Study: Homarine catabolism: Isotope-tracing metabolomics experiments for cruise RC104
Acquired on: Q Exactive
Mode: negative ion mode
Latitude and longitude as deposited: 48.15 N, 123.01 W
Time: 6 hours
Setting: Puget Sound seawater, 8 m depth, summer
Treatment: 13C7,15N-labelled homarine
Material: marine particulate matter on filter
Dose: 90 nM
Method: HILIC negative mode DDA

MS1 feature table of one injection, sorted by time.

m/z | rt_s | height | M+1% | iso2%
101.0230 | 1437 | 7.5e4 | - | -
157.0608 | 1437 | 7.0e4 | - | -
83.0318 | 1438 | 7.7e4 | - | -
129.0545 | 1438 | 6.2e4 | - | -
372.8930 | 1438 | 6.0e4 | - | -
269.9581 | 1438 | 5.1e4 | - | -
212.0172 | 1438 | 3.8e4 | - | -
85.0281 | 1438 | 8.4e4 | - | -
189.9576 | 1438 | 7.5e4 | - | -
82.0159 | 1438 | 6.3e4 | - | -
111.0381 | 1438 | 6.1e4 | - | -
146.0542 | 1439 | 6.0e4 | - | -
63.9994 | 1439 | 5.7e4 | - | -
123.7213 | 1439 | 4.2e4 | - | -
138.0378 | 1440 | 8.8e4 | - | -
90.0184 | 1440 | 8.7e4 | - | -
220.0833 | 1440 | 7.9e4 | - | -
178.0248 | 1440 | 6.7e4 | - | -
103.0024 | 1440 | 6.5e4 | - | -
121.0144 | 1440 | 5.7e4 | - | -
174.0298 | 1441 | 8.2e4 | - | -
284.9046 | 1441 | 7.7e4 | - | -
192.0770 | 1442 | 9.4e4 | - | -
151.0251 | 1442 | 8.4e4 | - | -
112.9843 | 1442 | 7.1e4 | - | -
115.0388 | 1442 | 6.3e4 | - | -
104.0340 | 1443 | 8.0e4 | - | -
146.0465 | 1443 | 4.7e4 | - | -
227.9473 | 1444 | 9.6e4 | - | -
251.4207 | 1444 | 7.8e4 | - | -
207.0881 | 1445 | 1.1e5 | - | -
185.0460 | 1445 | 1.0e5 | - | -
108.0442 | 1445 | 9.8e4 | - | -
151.0138 | 1445 | 8.3e4 | - | -
117.0445 | 1445 | 7.9e4 | - | -
61.9980 | 1445 | 6.8e4 | - | -
168.0768 | 1447 | 1.1e5 | - | -
96.0441 | 1447 | 1.0e5 | - | -
215.0091 | 1447 | 9.6e4 | - | -
112.0265 | 1447 | 7.2e4 | - | -
419.8663 | 1447 | 6.9e4 | - | -
164.9771 | 1447 | 6.0e4 | - | -
158.9553 | 1448 | 7.9e4 | - | -
663.8014 | 1448 | 6.0e4 | - | -
93.0445 | 1448 | 9.2e4 | - | -
153.0407 | 1448 | 8.7e4 | - | -
107.0367 | 1448 | 8.3e4 | - | -
92.0492 | 1449 | 9.2e4 | - | -
87.0268 | 1449 | 7.8e4 | - | -
169.0609 | 1450 | 1.1e5 | - | -
125.0708 | 1450 | 1.1e5 | - | -
107.0112 | 1450 | 1.1e5 | - | -
434.8431 | 1450 | 9.9e4 | - | -
208.0721 | 1450 | 7.9e4 | - | -
133.0589 | 1450 | 7.9e4 | - | -
248.0786 | 1450 | 7.5e4 | - | -
399.8699 | 1450 | 7.5e4 | - | -
183.0403 | 1450 | 7.4e4 | - | -
142.0399 | 1451 | 1.0e5 | - | -
115.0289 | 1451 | 1.0e5 | - | -
118.0034 | 1451 | 9.2e4 | - | -
192.0770 | 1451 | 9.1e4 | - | -
230.0679 | 1451 | 9.0e4 | - | -
160.9532 | 1451 | 8.2e4 | - | -
164.0819 | 1451 | 7.9e4 | - | -
184.0719 | 1451 | 6.8e4 | - | -
145.0395 | 1451 | 6.5e4 | - | -
185.9704 | 1451 | 5.2e4 | - | -
258.9089 | 1452 | 8.4e4 | - | -
220.0835 | 1452 | 7.7e4 | - | -
132.0290 | 1452 | 7.4e4 | - | -
216.0884 | 1453 | 1.1e5 | - | -
119.0351 | 1453 | 9.1e4 | - | -
138.0378 | 1453 | 8.7e4 | - | -
198.0512 | 1453 | 8.2e4 | - | -
114.0377 | 1453 | 7.4e4 | - | -
61.0079 | 1453 | 6.3e4 | - | -
443.3535 | 1454 | 1.1e5 | - | -
89.0231 | 1454 | 9.8e4 | - | -
219.0517 | 1454 | 9.0e4 | - | -
114.0296 | 1456 | 9.1e4 | - | -
206.0565 | 1457 | 9.9e4 | - | -
109.0224 | 1457 | 8.7e4 | - | -
411.8838 | 1457 | 8.2e4 | - | -
485.8382 | 1457 | 7.6e4 | - | -
95.0601 | 1457 | 7.4e4 | - | -
376.9061 | 1457 | 7.2e4 | - | -
233.0674 | 1457 | 7.1e4 | - | -
138.0185 | 1458 | 9.6e4 | - | -
120.0272 | 1458 | 8.1e4 | - | -
157.1224 | 1458 | 6.7e4 | - | -
84.0208 | 1459 | 7.9e4 | - | -
219.0881 | 1460 | 1.0e5 | - | -
376.8805 | 1460 | 8.0e4 | - | -
143.0352 | 1460 | 6.8e4 | - | -
103.0024 | 1460 | 1.1e5 | - | -
135.0664 | 1460 | 1.1e5 | - | -
115.0388 | 1460 | 8.7e4 | - | -
214.0730 | 1460 | 8.4e4 | - | -
419.8669 | 1460 | 8.1e4 | - | -
